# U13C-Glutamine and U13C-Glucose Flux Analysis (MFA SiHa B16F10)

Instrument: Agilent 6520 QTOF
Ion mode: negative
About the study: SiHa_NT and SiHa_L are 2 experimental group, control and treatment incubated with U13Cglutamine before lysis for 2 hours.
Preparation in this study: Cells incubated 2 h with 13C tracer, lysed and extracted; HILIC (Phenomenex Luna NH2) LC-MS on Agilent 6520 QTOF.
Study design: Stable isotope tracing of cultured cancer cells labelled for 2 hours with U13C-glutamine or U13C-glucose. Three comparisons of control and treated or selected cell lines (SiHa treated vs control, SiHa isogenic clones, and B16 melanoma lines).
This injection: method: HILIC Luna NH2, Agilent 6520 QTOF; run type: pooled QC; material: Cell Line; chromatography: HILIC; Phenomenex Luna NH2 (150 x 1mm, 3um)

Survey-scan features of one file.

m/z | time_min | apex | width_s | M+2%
227.204 | 27.29 | 4.8e3 | 21 | -
345.118 | 27.34 | 7.3e3 | 20 | -
255.234 | 27.37 | 4.6e3 | 23 | -
285.100 | 27.41 | 2.9e4 | 20 | -
283.266 | 27.56 | 9.8e3 | 21 | -
466.164 | 27.57 | 6.9e3 | 10 | -
359.119 | 27.69 | 4.8e3 | 22 | -
443.132 | 27.72 | 8.1e3 | 22 | -
465.172 | 27.74 | 3.1e4 | 21 | -
405.158 | 27.76 | 1.3e5 | 23 | 12
543.101 | 27.76 | 1.2e4 | 29 | 25
441.134 | 27.79 | 1.8e4 | 22 | -
467.170 | 27.79 | 4.5e3 | 15 | -
440.874 | 28.09 | 7.4e3 | 69 | -
479.176 | 28.14 | 7.4e3 | 29 | -
194.908 | 28.16 | 4.4e3 | 25 | -
263.007 | 28.19 | 1.7e4 | 86 | -
175.045 | 28.27 | 3.6e4 | 212 | -
518.851 | 28.31 | 6.8e3 | 71 | -
176.047 | 28.39 | 4.6e3 | 92 | -
207.071 | 28.47 | 1.6e4 | 126 | -
409.246 | 28.49 | 6.5e3 | 31 | -
331.269 | 28.51 | 2.8e4 | 29 | -
356.996 | 28.51 | 4.9e3 | 54 | -
389.310 | 28.52 | 7.1e3 | 22 | -
156.955 | 28.57 | 5.4e3 | 12 | -
293.900 | 28.57 | 5.2e3 | 12 | -
357.003 | 28.57 | 5.0e3 | 12 | -
233.934 | 28.57 | 4.3e3 | 12 | -
335.911 | 28.59 | 1.6e4 | 12 | -
263.015 | 28.59 | 1.6e4 | 11 | -
397.874 | 28.59 | 1.2e4 | 12 | -
398.873 | 28.59 | 9.0e3 | 11 | -
392.301 | 28.61 | 9.5e3 | 12 | -
395.877 | 28.61 | 9.2e3 | 12 | -
405.166 | 28.61 | 4.4e3 | 11 | -
292.902 | 28.62 | 2.4e4 | 11 | -
258.931 | 28.62 | 1.1e4 | 11 | -
456.840 | 28.62 | 8.9e3 | 12 | -
534.811 | 28.62 | 7.5e3 | 70 | 37
396.874 | 28.64 | 3.9e4 | 12 | -
474.851 | 28.64 | 2.5e4 | 11 | -
337.908 | 28.64 | 1.6e4 | 11 | -
338.906 | 28.64 | 1.2e4 | 12 | -
173.967 | 28.64 | 1.1e4 | 11 | -
175.053 | 28.66 | 3.7e4 | 11 | -
331.277 | 28.66 | 2.9e4 | 11 | -
207.079 | 28.66 | 1.7e4 | 11 | -
476.849 | 28.66 | 7.2e3 | 11 | -
391.298 | 28.67 | 3.3e4 | 12 | -
414.884 | 28.67 | 9.5e3 | 11 | -
310.911 | 28.69 | 1.0e4 | 12 | -
174.965 | 28.69 | 8.5e3 | 12 | -
475.850 | 28.69 | 8.4e3 | 11 | -
155.956 | 28.69 | 7.0e3 | 12 | -
172.967 | 28.71 | 9.2e4 | 12 | -
599.236 | 28.71 | 1.8e4 | 22 | -
518.858 | 28.71 | 6.1e3 | 11 | -
208.944 | 28.71 | 4.6e3 | 11 | -
136.946 | 28.72 | 1.5e4 | 12 | -
59.022 | 28.72 | 5.1e3 | 12 | -
294.900 | 28.72 | 4.4e3 | 11 | -
456.832 | 28.79 | 8.3e3 | 92 | -
292.892 | 28.81 | 2.2e4 | 90 | -
338.897 | 28.81 | 1.1e4 | 128 | -
414.875 | 28.81 | 8.7e3 | 88 | -
475.843 | 28.81 | 8.1e3 | 102 | -
293.892 | 28.81 | 5.0e3 | 63 | -
352.859 | 28.82 | 5.8e3 | 71 | -
233.925 | 28.82 | 4.5e3 | 107 | -
232.925 | 28.84 | 2.4e4 | 114 | -
397.866 | 28.84 | 1.1e4 | 96 | -
310.903 | 28.84 | 9.1e3 | 76 | -
518.850 | 28.86 | 6.2e3 | 119 | -
274.882 | 28.86 | 5.7e3 | 77 | -
194.907 | 28.87 | 4.5e3 | 12 | -
318.889 | 28.89 | 4.4e3 | 118 | -
474.843 | 28.91 | 2.2e4 | 109 | -
156.946 | 28.91 | 5.0e3 | 139 | -
440.873 | 28.96 | 6.6e3 | 171 | -
398.864 | 28.97 | 8.8e3 | 91 | -
335.903 | 28.99 | 1.5e4 | 115 | -
476.841 | 29.04 | 6.5e3 | 88 | -
263.006 | 29.09 | 1.5e4 | 204 | -
395.869 | 29.21 | 8.4e3 | 87 | -
194.907 | 29.22 | 4.5e3 | 36 | -
265.149 | 29.26 | 8.8e3 | 93 | 9
744.555 | 29.34 | 1.6e4 | 105 | -
745.558 | 29.39 | 7.9e3 | 100 | -
390.312 | 29.62 | 7.4e3 | 61 | -
389.310 | 29.71 | 2.3e4 | 65 | -
329.289 | 29.72 | 7.3e3 | 65 | -
285.099 | 31.27 | 4.6e3 | 164 | -
848.608 | 31.34 | 6.6e3 | 129 | -
194.907 | 31.42 | 4.6e3 | 104 | -
846.623 | 31.47 | 7.3e3 | 132 | -
728.559 | 31.74 | 5.5e3 | 103 | -
194.907 | 32.14 | 5.3e3 | 37 | -
194.907 | 33.07 | 4.6e3 | 39 | -
194.907 | 34.41 | 4.4e3 | 15 | -
